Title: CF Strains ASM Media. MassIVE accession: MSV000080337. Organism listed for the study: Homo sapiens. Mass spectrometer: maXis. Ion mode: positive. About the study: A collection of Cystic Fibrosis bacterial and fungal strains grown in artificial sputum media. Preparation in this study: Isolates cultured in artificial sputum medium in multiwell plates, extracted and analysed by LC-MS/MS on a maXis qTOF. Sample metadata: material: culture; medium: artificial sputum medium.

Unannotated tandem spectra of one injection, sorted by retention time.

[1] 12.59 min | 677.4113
677.4109 100
675.6558 19
675.4521 18
674.6584 16
649.4391 14
577.4882 10
564.3884 11
560.5004 48
399.4402 11
282.2708 11
190.1378 11
183.0644 12
168.0806 16
163.0699 11

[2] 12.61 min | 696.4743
694.6281 15
693.4407 14
675.9637 16
578.5153 12
561.5067 47
560.4984 100
558.6494 14
390.3155 12
357.1215 16
322.1296 13
274.2127 13
184.9784 12
154.1232 11
87.0418 13

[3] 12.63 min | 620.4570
618.5973 30
617.4242 14
574.3605 16
573.3552 20
562.5026 35
561.5040 43
560.4999 100
458.9953 15
413.9709 16
331.9571 14
331.1680 15
185.9472 14
131.0326 14
80.9459 14

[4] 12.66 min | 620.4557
618.5909 34
561.5040 43
560.5012 100
558.0161 27
540.0085 33
517.5212 21
413.9748 26
351.9638 39
331.9592 26
310.3061 22
241.0997 22
225.2450 23
183.0612 21
95.9999 26

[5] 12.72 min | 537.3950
537.3955 75
520.5078 2
299.3064 3
284.2866 2
283.2834 5
282.2780 22
266.2752 4
265.2721 26
264.2694 100
256.2622 3
253.2711 3
252.2692 9
121.1044 3

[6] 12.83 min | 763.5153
761.5829 9
728.5912 5
702.4946 4
663.4486 6
537.3989 7
427.2085 5
185.0768 8
184.0741 13
102.1262 15
102.0675 6
101.0712 100
100.1120 4
98.0756 6
97.0781 5

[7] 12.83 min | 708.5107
705.5537 21
705.4412 15
664.4579 45
663.4538 100
608.3930 45
607.3879 90
592.3369 14
552.3325 29
551.3240 78
496.2740 23
495.2657 43
351.2482 13
230.7528 15
184.0727 20

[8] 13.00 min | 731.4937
688.4453 30
687.4397 93
686.5154 7
686.4405 100
685.4379 9
671.4615 7
671.2657 7
663.4788 6
647.4092 6
552.3309 6
551.3339 10
495.2783 7
184.0773 12
177.1158 6

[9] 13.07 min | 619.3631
619.3646 100
617.3818 17
540.0123 39
477.9914 19
421.0058 17
418.8468 22
413.9764 23
393.9654 17
377.1768 18
314.8497 24
290.0066 18
271.0319 18
237.1188 18
200.0567 19

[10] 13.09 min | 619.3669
616.5906 57
608.7822 51
559.3771 48
541.0119 45
540.0153 100
477.9972 48
413.9798 45
391.1248 48
355.0171 50
331.9577 51
326.0158 59
268.9190 48
265.9413 49
229.9411 54

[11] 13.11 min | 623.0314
623.0306 96
621.3925 51
620.4379 55
620.3686 55
558.0221 48
541.0068 47
477.9881 47
429.2491 50
367.1880 52
351.9604 100
331.9524 71
287.9494 52
179.0972 54
166.0889 46

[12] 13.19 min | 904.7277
901.6523 17
663.4513 57
641.5043 20
498.8942 30
262.2013 21
247.1670 100
244.1500 18
243.2861 37
242.2833 69
226.9548 19
216.9138 17
167.0768 20
138.0816 18
124.0880 30

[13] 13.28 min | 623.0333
623.0336 100
558.0190 36
541.0010 14
540.0042 68
484.7085 11
477.9843 62
476.9888 14
455.9818 32
415.9758 22
413.9756 15
393.9718 19
351.9601 15
289.9398 16
248.9850 15

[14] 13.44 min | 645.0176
645.0129 100
590.8094 46
561.6656 59
513.9012 47
513.4822 52
512.7032 83
509.3958 63
436.8023 52
404.8419 48
401.7960 53
359.1081 59
314.2617 47
232.0895 49
160.9644 46

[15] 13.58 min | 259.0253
230.8315 9
225.8811 10
210.9158 9
188.0872 13
184.9922 10
179.9095 10
154.9364 9
149.0161 18
148.8923 9
139.8907 11
131.0020 100
98.9776 22
84.9589 9
81.9842 9

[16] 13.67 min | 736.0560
645.0045 30
644.0109 100
615.7625 11
614.8109 9
571.7498 11
566.1027 12
564.7721 10
547.9377 9
533.2681 12
512.3072 9
506.7969 11
231.9957 10
131.0004 10
115.0381 18

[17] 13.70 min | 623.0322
623.0317 77
558.0161 28
541.0107 12
540.0063 100
478.9948 10
477.9898 38
475.9917 27
455.9862 13
415.9687 10
413.9724 19
395.9675 15
393.9700 19
351.9605 13
274.9323 10

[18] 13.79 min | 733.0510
645.0160 20
644.2606 5
644.1647 5
644.0098 100
643.2619 5
640.9851 6
627.2994 6
622.0132 5
598.7697 5
583.5936 6
572.1158 4
394.3951 6
217.0804 4
115.0381 10
